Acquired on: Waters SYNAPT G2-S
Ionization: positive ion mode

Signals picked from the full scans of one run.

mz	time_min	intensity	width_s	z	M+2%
419.119	15.05	5.1e2	9	-	-
366.403	15.05	5.0e2	18	-	-
474.130	15.05	4.8e2	19	-	-
317.101	15.08	6.6e2	72	-	-
247.096	15.08	6.1e2	124	-	-
326.099	15.08	5.1e2	30	-	-
312.359	15.08	4.8e2	21	-	-
401.098	15.08	4.6e2	64	-	-
732.536	15.10	5.8e2	42	-	-
435.173	15.10	5.1e2	14	-	-
765.634	15.10	4.8e2	9	-	-
324.079	15.10	4.8e2	36	-	-
238.104	15.10	4.4e2	9	-	-
199.178	15.10	4.2e2	6	-	-
764.208	15.10	3.9e2	19	-	-
150.026	15.11	8.0e2	41	-	-
468.382	15.11	7.1e2	39	-	-
260.089	15.11	6.5e2	94	-	-
349.130	15.11	6.1e2	9	-	-
351.150	15.11	6.1e2	8	-	-
823.740	15.11	5.6e2	8	-	-
264.081	15.11	4.6e2	29	-	-
373.119	15.11	4.4e2	25	-	-
163.073	15.13	1.1e3	26	-	-
407.331	15.13	7.1e2	16	-	-
347.128	15.13	6.9e2	58	-	-
348.081	15.13	6.6e2	8	-	-
306.043	15.13	5.9e2	18	-	-
366.155	15.13	5.2e2	16	-	-
345.111	15.13	5.1e2	56	-	-
781.137	15.13	4.6e2	5	-	-
413.259	15.13	4.6e2	16	-	-
225.090	15.13	4.4e2	20	-	-
302.041	15.13	4.3e2	47	-	-
471.113	15.13	4.2e2	12	-	-
681.566	15.15	8.3e2	27	-	-
692.592	15.15	7.3e2	67	-	-
528.506	15.17	9.2e2	35	-	-
249.138	15.17	6.9e2	56	-	-
313.067	15.17	6.9e2	39	-	-
474.459	15.17	6.0e2	28	-	-
580.289	15.17	5.3e2	24	-	-
615.171	15.17	5.1e2	20	-	-
327.083	15.17	4.7e2	27	-	-
400.077	15.17	4.7e2	47	-	-
286.106	15.17	4.3e2	8	-	-
614.472	15.17	4.1e2	15	-	-
231.027	15.18	6.6e2	35	-	-
399.102	15.18	6.5e2	39	-	-
152.105	15.18	5.8e2	172	-	-
200.088	15.18	4.6e2	14	-	-
322.163	15.18	4.5e2	36	-	-
432.103	15.18	4.1e2	20	-	-
125.058	15.18	4.0e2	36	-	-
430.085	15.20	7.1e2	16	-	-
328.117	15.20	7.0e2	49	-	-
308.107	15.20	5.1e2	61	-	-
276.090	15.20	4.7e2	8	-	-
505.097	15.20	4.3e2	27	-	-
387.082	15.22	8.6e2	14	-	-
339.118	15.22	8.2e2	50	-	-
163.040	15.22	8.2e2	51	-	-
395.116	15.22	5.3e2	17	-	-
223.104	15.22	5.2e2	5	-	-
400.171	15.22	5.0e2	47	-	-
269.098	15.22	4.0e2	17	-	-
333.055	15.23	1.0e3	48	-	-
378.189	15.23	8.6e2	40	-	-
829.717	15.23	7.1e2	14	-	-
166.084	15.23	6.8e2	171	-	-
416.148	15.23	6.3e2	26	-	-
796.729	15.23	5.9e2	20	-	-
311.096	15.23	5.3e2	18	-	-
332.302	15.23	4.8e2	16	-	-
307.041	15.23	4.7e2	7	-	-
238.044	15.23	4.6e2	12	-	-
325.146	15.23	4.1e2	24	-	-
531.526	15.23	4.1e2	13	-	-
600.459	15.25	7.3e2	37	-	-
663.445	15.25	6.8e2	25	-	-
332.114	15.25	6.0e2	22	-	-
831.679	15.25	5.4e2	8	-	-
209.009	15.25	5.0e2	11	-	-
361.121	15.25	4.8e2	15	-	-
387.096	15.25	4.7e2	17	-	-
199.105	15.25	4.7e2	30	-	-
652.561	15.25	4.4e2	14	-	-
419.115	15.25	4.3e2	13	-	-
313.155	15.27	1.1e3	10	-	-
241.177	15.27	6.0e2	70	-	-
345.072	15.27	4.9e2	24	-	-
245.043	15.27	4.7e2	14	-	-
327.196	15.27	4.4e2	24	-	-
394.243	15.27	4.4e2	19	-	-
306.055	15.27	4.2e2	7	-	-
251.098	15.29	6.8e2	13	-	-
310.197	15.29	6.1e2	17	-	-
810.744	15.29	5.7e2	12	-	-
276.096	15.29	5.4e2	13	-	-
331.095	15.29	4.5e2	14	-	-
153.052	15.29	4.4e2	11	-	-
197.078	15.30	7.9e2	36	-	-
150.026	15.30	7.3e2	15	-	-
211.094	15.30	6.4e2	57	-	-
267.118	15.30	6.1e2	33	-	-
688.510	15.30	5.6e2	99	-	-
848.761	15.30	5.6e2	17	-	-
151.113	15.30	5.4e2	45	-	-
258.074	15.30	5.3e2	12	-	-
308.181	15.30	4.9e2	60	-	-
432.174	15.30	4.2e2	13	-	-
424.197	15.30	4.0e2	14	-	-
350.194	15.32	5.2e2	27	-	-
551.495	15.32	4.8e2	15	-	-
190.141	15.32	4.3e2	37	-	-
184.094	15.32	4.1e2	26	-	-
319.124	15.35	5.9e2	15	-	-
404.204	15.35	4.8e2	24	-	-
185.115	15.35	4.6e2	10	-	-
532.377	15.35	4.4e2	30	-	-
529.510	15.35	4.1e2	15	-	-
353.131	15.37	6.6e2	16	-	-
838.222	15.37	4.2e2	11	-	-
109.063	15.37	4.1e2	8	-	-
236.087	15.38	8.4e2	81	-	-
416.031	15.38	7.0e2	28	-	-
265.020	15.38	5.5e2	21	-	-
354.280	15.38	4.2e2	10	-	-
374.120	15.38	4.1e2	8	-	-
600.459	15.40	8.9e2	90	-	-
361.068	15.40	8.0e2	8	-	-
371.108	15.40	5.5e2	35	-	-
710.195	15.40	4.6e2	76	-	-
215.088	15.40	4.3e2	16	-	-
317.040	15.40	4.3e2	35	-	-
345.149	15.42	6.3e2	52	-	-
232.064	15.42	5.0e2	15	-	-
845.678	15.42	4.9e2	9	-	-
405.096	15.42	4.2e2	11	-	-
366.153	15.43	6.5e2	23	-	-
286.106	15.43	6.0e2	40	-	-
692.591	15.43	5.8e2	130	-	-
706.122	15.43	5.0e2	18	-	-
348.089	15.43	4.4e2	15	-	-
332.304	15.43	4.2e2	13	-	-
474.459	15.45	6.1e2	44	-	-
332.181	15.45	5.3e2	29	-	-
793.664	15.45	4.6e2	21	-	-
414.162	15.47	7.7e2	37	-	-
570.449	15.47	7.0e2	141	-	-
291.069	15.47	4.8e2	20	-	-
339.161	15.49	5.0e2	37	-	-
325.146	15.49	4.5e2	14	-	-
488.198	15.49	4.3e2	17	-	-
421.238	15.49	4.0e2	5	-	-
691.587	15.50	1.0e3	102	-	-
290.101	15.50	5.5e2	115	-	-
279.100	15.50	4.9e2	57	-	-
181.104	15.50	4.1e2	18	-	-
272.093	15.52	6.8e2	9	-	-
204.099	15.52	6.5e2	117	-	-
371.117	15.52	6.1e2	12	-	-
389.109	15.52	4.3e2	20	-	-
346.306	15.52	4.1e2	42	-	-
122.080	15.54	1.0e3	32	-	-
332.108	15.54	6.3e2	37	-	-
418.237	15.55	9.5e2	36	-	-
519.131	15.55	7.7e2	83	-	-
306.043	15.55	5.8e2	46	-	-
326.101	15.55	4.3e2	32	-	-
169.084	15.55	4.1e2	8	-	-
746.552	15.57	5.0e2	25	-	-
360.122	15.59	5.6e2	17	-	-
306.302	15.59	5.1e2	78	-	-
176.105	15.59	4.7e2	15	-	-
637.457	15.59	4.2e2	7	-	-
343.010	15.62	5.8e2	25	-	-
651.561	15.62	4.8e2	13	-	-
557.437	15.62	4.0e2	6	-	-
664.451	15.63	6.6e2	100	-	-
790.577	15.63	5.2e2	48	-	-
360.117	15.63	5.1e2	17	-	-
389.089	15.63	4.9e2	11	-	-
702.525	15.63	4.0e2	23	-	-
162.089	15.65	8.1e2	88	-	-
118.064	15.65	6.8e2	60	-	-
435.171	15.65	6.5e2	7	-	-
376.352	15.65	6.3e2	95	-	-
400.171	15.65	5.0e2	31	-	-
303.102	15.65	5.0e2	19	-	-
615.169	15.65	4.7e2	13	-	-
384.215	15.65	4.5e2	6	-	-
667.579	15.65	4.2e2	20	-	-
361.140	15.65	4.2e2	13	-	-
273.092	15.65	4.1e2	20	-	-
316.088	15.67	9.1e2	6	-	-
227.107	15.67	9.0e2	48	-	-
817.650	15.67	4.9e2	19	-	-
339.157	15.67	4.2e2	11	-	-
198.110	15.69	7.0e2	86	-	-
